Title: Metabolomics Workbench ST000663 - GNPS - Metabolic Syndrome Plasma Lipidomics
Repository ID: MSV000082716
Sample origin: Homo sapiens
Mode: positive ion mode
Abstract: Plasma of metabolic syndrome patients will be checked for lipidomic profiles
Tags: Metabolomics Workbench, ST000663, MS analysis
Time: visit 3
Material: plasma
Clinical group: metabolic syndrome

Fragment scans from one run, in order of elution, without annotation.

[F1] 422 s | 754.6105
- +++ >30%: 603.5298	613.5419	364.2902
- ++ 10-30%: 363.2892	574.5527	391.2810	612.5416	365.3030	736.5926
- + <10%: 736.6224	392.2857	184.0697	262.2519	613.5772	736.6096	611.5378	598.3162	556.5346	365.2913	390.2747	341.7639

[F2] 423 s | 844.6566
- +++ >30%: 786.5941	184.0737
- ++ 10-30%: 659.5914
- + <10%: 836.6241	659.6260	785.5342	739.4519	550.3208

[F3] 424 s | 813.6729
- +++ >30%: 184.0732	185.0759
- ++ 10-30%: 811.0053
- + <10%: 124.9999	86.0976	525.3728	524.3682

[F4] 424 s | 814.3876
- +++ >30%: 184.0733
- ++ 10-30%: 185.0763
- + <10%: 124.9997	812.6145	86.0974	186.0776

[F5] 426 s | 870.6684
- +++ >30%: 812.6095
- ++ 10-30%: 870.6584	184.0736

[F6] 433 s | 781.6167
- +++ >30%: 781.6126
- ++ 10-30%: 722.5413	598.5481
- + <10%: 640.5636	184.0721	612.5389	763.6056	389.2997	779.1034	762.5861	390.3042	391.3041	639.5612

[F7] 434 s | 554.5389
- +++ >30%: 536.5289	265.2713	264.2686
- ++ 10-30%: 554.5351	266.2739	535.5328	534.5082
- + <10%: 518.5229	283.2847	254.2741	253.2787	506.5158	284.2848	252.2626	223.0537

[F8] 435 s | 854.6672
- +++ >30%: 796.6201
- ++ 10-30%: 184.0726	854.6680
- + <10%: 793.6564

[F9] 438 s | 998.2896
- +++ >30%: 998.2841
- ++ 10-30%: 355.0708	371.1004	429.0879	445.1195	963.2523
- + <10%: 503.1058	341.0186	281.0507	267.0012	299.0637	223.0599	519.1478	285.0142	415.0304	947.1922	519.1232	221.0810	725.1782	341.0487	297.0792	359.0327

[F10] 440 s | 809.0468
- +++ >30%: 184.0733	788.6118	749.5594	625.5636
- ++ 10-30%: 789.6039	580.5242
- + <10%: 748.5663	789.6364	667.5690	624.5701	185.0746	786.6527	773.6022	721.5255	790.6578	721.5548	124.9995	585.5718

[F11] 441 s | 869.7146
- +++ >30%: 811.6636
- ++ 10-30%: 184.0728
- + <10%: 869.7193

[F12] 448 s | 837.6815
- +++ >30%: 837.6749	184.0729
- ++ 10-30%: 778.5386
- + <10%: 654.5506	777.5358	819.6700	632.5576	146.9827	653.5527

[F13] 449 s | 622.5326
- +++ >30%: 587.5031	622.5370
- ++ 10-30%: 337.2740	605.5193	325.2700	493.1894
- + <10%: 587.4760	605.5378

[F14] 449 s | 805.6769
- +++ >30%: 805.6718
- ++ 10-30%: 184.0731
- + <10%: 664.5684	747.6122	362.2839	418.3031	746.6011	185.0760	414.3134	622.4880	795.6389	789.6191	773.6441	361.2783	444.3152	413.3079	360.2573	796.6244	774.6542

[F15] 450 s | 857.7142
- +++ >30%: 799.6637
- ++ 10-30%: 184.0743	857.7059
- + <10%: 797.6488	798.6533	798.6086

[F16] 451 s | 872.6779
- +++ >30%: 814.6274
- ++ 10-30%: 184.0733

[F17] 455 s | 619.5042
- +++ >30%: 619.5082
- ++ 10-30%: 563.4464	297.1480
- + <10%: 241.0849	601.5749	213.0940	370.3608	563.4149	250.1491

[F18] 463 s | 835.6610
- +++ >30%: 835.6594
- ++ 10-30%: 776.5861	652.5933
- + <10%: 630.6307	627.5861

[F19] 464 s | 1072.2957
- +++ >30%: 1072.2948
- ++ 10-30%: 371.0972	355.0701	429.0876
- + <10%: 445.1180	1037.2585	341.0190	503.1019	630.6168	281.0516	221.0853	266.9984	577.1098	223.0660	787.6861	369.1359	359.0429	415.0392	299.0618	1037.2864

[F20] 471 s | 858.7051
- +++ >30%: 800.6494
- ++ 10-30%: 184.0725
- + <10%: 799.5347	813.6778	678.6379	823.6418	814.6664

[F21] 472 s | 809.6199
- +++ >30%: 750.5679	750.5971	184.0718	626.5770
- ++ 10-30%: 626.6024	626.5270
- + <10%: 263.2620	750.5087

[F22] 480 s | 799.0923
- +++ >30%: 391.2824	184.0723	339.2888	313.2715
- ++ 10-30%: 577.5193	780.6614	149.0244	493.4001	278.2868	439.3418	636.6309
- + <10%: 799.0885	780.6881	618.5745	618.6166	617.6130	465.3497	185.0744	439.3133	313.2995	618.5990	265.2491

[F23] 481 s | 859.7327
- +++ >30%: 801.6779
- ++ 10-30%: 859.7277	184.0727

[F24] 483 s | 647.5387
- +++ >30%: 647.5353
- ++ 10-30%: 629.6078
- + <10%: 269.1159	392.2921

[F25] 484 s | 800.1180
- +++ >30%: 184.0727	781.6671
- ++ 10-30%: 619.6215
- + <10%: 601.6239	278.2824	392.2967	392.2771	468.3656	391.2738	149.0214	466.3626	800.1094	781.6301	279.2767	279.3050	594.5879	167.0417	264.2690

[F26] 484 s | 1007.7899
- +++ >30%: 617.5092	413.2651	934.6150
- ++ 10-30%: 878.5533	311.1995	219.1731	312.2030	822.4874	255.1373	220.1773	256.1390
- + <10%: 877.5417	990.6766	313.2073	821.4835	933.6074	199.0753	424.3279	766.4076	423.3228	766.4366	367.2598

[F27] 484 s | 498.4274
- +++ >30%: 498.4302	165.0937
- ++ 10-30%: 372.9730	70.0672
- + <10%: 133.0820

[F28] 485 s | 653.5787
- +++ >30%: 59.0630	339.2911	548.4871	380.2885	618.5499	603.5367	620.5119	355.2800
- ++ 10-30%: 576.5216	356.3074	547.4728	408.3089	356.2847
- + <10%: 407.3319	428.3687	381.2931	428.3492	355.3136	635.6205

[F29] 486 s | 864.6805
- +++ >30%: 864.6782
- ++ 10-30%: 847.4410	184.0733
- + <10%: 805.6033	847.6980	847.4984	685.6715	685.6370	806.5670	777.6475	681.5350	829.6954

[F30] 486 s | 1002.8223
- +++ >30%: 391.2831	577.5175	612.5530
- ++ 10-30%: 149.0222	313.2719
- + <10%: 339.2906	595.5293	279.1579	1002.8106	261.1479	408.3123	167.0372	967.7498
